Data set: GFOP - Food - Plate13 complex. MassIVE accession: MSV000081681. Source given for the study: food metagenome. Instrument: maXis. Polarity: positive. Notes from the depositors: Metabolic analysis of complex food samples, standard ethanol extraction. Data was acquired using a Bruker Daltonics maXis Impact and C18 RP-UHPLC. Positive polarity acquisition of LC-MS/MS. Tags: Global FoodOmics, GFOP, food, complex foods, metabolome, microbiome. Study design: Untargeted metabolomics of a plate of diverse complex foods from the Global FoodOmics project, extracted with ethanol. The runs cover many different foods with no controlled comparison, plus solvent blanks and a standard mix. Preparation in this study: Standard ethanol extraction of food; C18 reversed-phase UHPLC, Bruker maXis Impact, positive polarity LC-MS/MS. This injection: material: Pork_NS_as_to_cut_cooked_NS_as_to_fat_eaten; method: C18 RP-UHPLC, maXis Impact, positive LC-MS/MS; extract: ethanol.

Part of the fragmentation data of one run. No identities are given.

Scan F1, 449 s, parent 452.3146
(280.299, 999),(298.309, 186),(281.304, 174),(452.316, 128),(155.012, 85),
(449.376, 69),(378.281, 65),(281.276, 64),(450.374, 49),(405.349, 42)

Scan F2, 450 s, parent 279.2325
(149.023, 999),(121.102, 105),(172.952, 102),(154.942, 95),(136.932, 79),
(135.116, 76),(93.069, 70),(150.028, 61),(167.033, 59),(121.028, 55),
(279.233, 55),(95.085, 53),(139.111, 47)

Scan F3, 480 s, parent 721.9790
(133.085, 999),(144.079, 462),(177.111, 431),(166.089, 424),(569.317, 323),
(89.060, 226),(657.378, 205),(658.364, 203),(184.066, 196),(525.282, 181),
(144.056, 179)

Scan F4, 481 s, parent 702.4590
(657.366, 999),(133.084, 894),(184.073, 866),(177.111, 736),(210.117, 732),
(89.060, 603),(569.321, 603),(166.090, 518),(437.233, 392),(699.445, 340),
(481.264, 332),(700.436, 311)

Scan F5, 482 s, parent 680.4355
(680.429, 999),(133.086, 80),(184.070, 56),(657.365, 56),(177.112, 41),
(89.058, 35),(613.354, 35),(525.285, 30),(677.421, 28),(677.930, 25),
(210.114, 23),(337.105, 22),(437.210, 22),(437.239, 20)

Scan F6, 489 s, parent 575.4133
(575.414, 999),(573.406, 28),(337.200, 14),(572.033, 13)

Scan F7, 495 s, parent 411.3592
(298.273, 999),(299.276, 358),(335.188, 192),(317.179, 112),(252.265, 111),
(310.271, 60),(337.198, 59),(408.357, 54),(409.369, 48),(253.275, 45)

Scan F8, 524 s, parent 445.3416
(298.275, 999),(299.274, 177),(120.081, 130),(252.267, 54)

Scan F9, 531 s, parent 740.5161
(599.505, 999),(184.074, 970),(600.509, 374),(306.282, 108),(601.517, 100),
(337.273, 98),(306.257, 74),(263.237, 72),(603.534, 70),(602.520, 64),
(135.118, 56),(81.072, 53),(310.308, 52)

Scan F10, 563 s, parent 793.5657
(184.073, 999),(745.473, 118),(782.572, 108),(621.482, 102),(185.077, 97),
(146.982, 95),(783.575, 88),(746.484, 57),(622.499, 46),(599.497, 45)

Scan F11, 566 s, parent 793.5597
(184.073, 999),(146.981, 144),(621.484, 129),(782.568, 110),(745.479, 107),
(185.075, 80),(783.576, 60),(622.492, 58),(746.473, 54),(186.079, 45),
(502.321, 40)

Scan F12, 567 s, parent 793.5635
(184.073, 999),(621.485, 162),(146.983, 135),(782.565, 132),(745.475, 97),
(783.571, 92),(185.078, 74),(599.500, 67),(778.530, 54),(502.334, 52),
(622.487, 43),(784.570, 43),(746.481, 41)

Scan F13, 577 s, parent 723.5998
(723.601, 999),(306.286, 39),(184.074, 31)

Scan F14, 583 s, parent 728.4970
(728.497, 999),(184.073, 213),(575.497, 47)

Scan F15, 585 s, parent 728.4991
(728.495, 999),(184.073, 129),(175.131, 46),(563.377, 40),(339.289, 37)

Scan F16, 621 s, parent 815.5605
(184.073, 999),(815.560, 621),(631.570, 57),(185.076, 52)

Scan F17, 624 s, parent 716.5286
(575.504, 999),(576.505, 474),(599.499, 189),(577.512, 156),(306.279, 111),
(184.074, 110),(621.487, 106),(123.115, 76),(239.235, 70),(600.510, 69),
(313.273, 59),(282.281, 58),(263.237, 54),(120.970, 49)

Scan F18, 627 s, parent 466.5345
(466.534, 999),(242.282, 43)

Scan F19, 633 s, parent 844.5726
(844.582, 999),(621.413, 49),(175.135, 46),(273.193, 32),(186.123, 31),
(389.247, 29),(679.464, 28),(505.328, 27),(117.089, 27),(184.073, 24),
(563.380, 22),(795.546, 22),(157.104, 19),(622.412, 19)

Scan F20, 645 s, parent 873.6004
(873.601, 999),(679.464, 48),(563.380, 39),(505.330, 38),(233.178, 38),
(175.133, 35),(291.217, 25),(737.504, 25),(117.089, 24),(331.207, 23),
(853.580, 23),(244.164, 23),(184.076, 23),(190.897, 22)

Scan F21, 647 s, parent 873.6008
(873.601, 999),(621.418, 70),(737.492, 50),(679.471, 48),(505.332, 45),
(190.901, 42),(175.131, 42),(563.376, 41),(157.103, 33),(186.123, 31),
(447.294, 31)

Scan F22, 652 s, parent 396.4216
(396.422, 999),(172.172, 169),(184.071, 53)

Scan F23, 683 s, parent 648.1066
(648.108, 999),(447.292, 61),(117.091, 50),(389.246, 46),(505.342, 31),
(409.268, 30),(621.439, 30)

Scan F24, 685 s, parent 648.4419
(648.439, 999),(467.312, 42),(645.556, 30),(186.123, 28),(409.267, 27)

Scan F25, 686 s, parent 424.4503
(424.450, 999),(200.202, 108),(365.100, 49)

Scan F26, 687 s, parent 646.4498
(586.513, 999),(438.290, 720),(505.335, 619),(447.292, 496),(563.372, 488),
(380.245, 453),(215.148, 383),(525.352, 356),(587.530, 337),(621.411, 329),
(409.269, 294)

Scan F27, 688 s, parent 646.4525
(447.295, 999),(586.514, 993),(505.338, 963),(467.309, 779),(409.269, 738),
(632.419, 678),(621.421, 624),(525.342, 619),(313.199, 589),(438.284, 583),
(563.374, 577),(389.259, 565),(587.524, 535),(554.375, 529)

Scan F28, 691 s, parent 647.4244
(647.425, 999),(447.293, 156),(645.535, 148),(371.247, 141),(409.269, 138),
(438.307, 123),(621.420, 115)

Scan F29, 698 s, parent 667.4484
(667.446, 999),(651.431, 52),(496.829, 49),(438.286, 48)

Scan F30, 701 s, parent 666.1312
(117.091, 999),(496.327, 918),(649.408, 918),(622.423, 853),(651.437, 845),
(563.376, 837),(621.427, 837),(651.756, 828),(380.249, 812),(423.260, 812),
(447.299, 739),(452.284, 658),(664.441, 641),(389.255, 634)
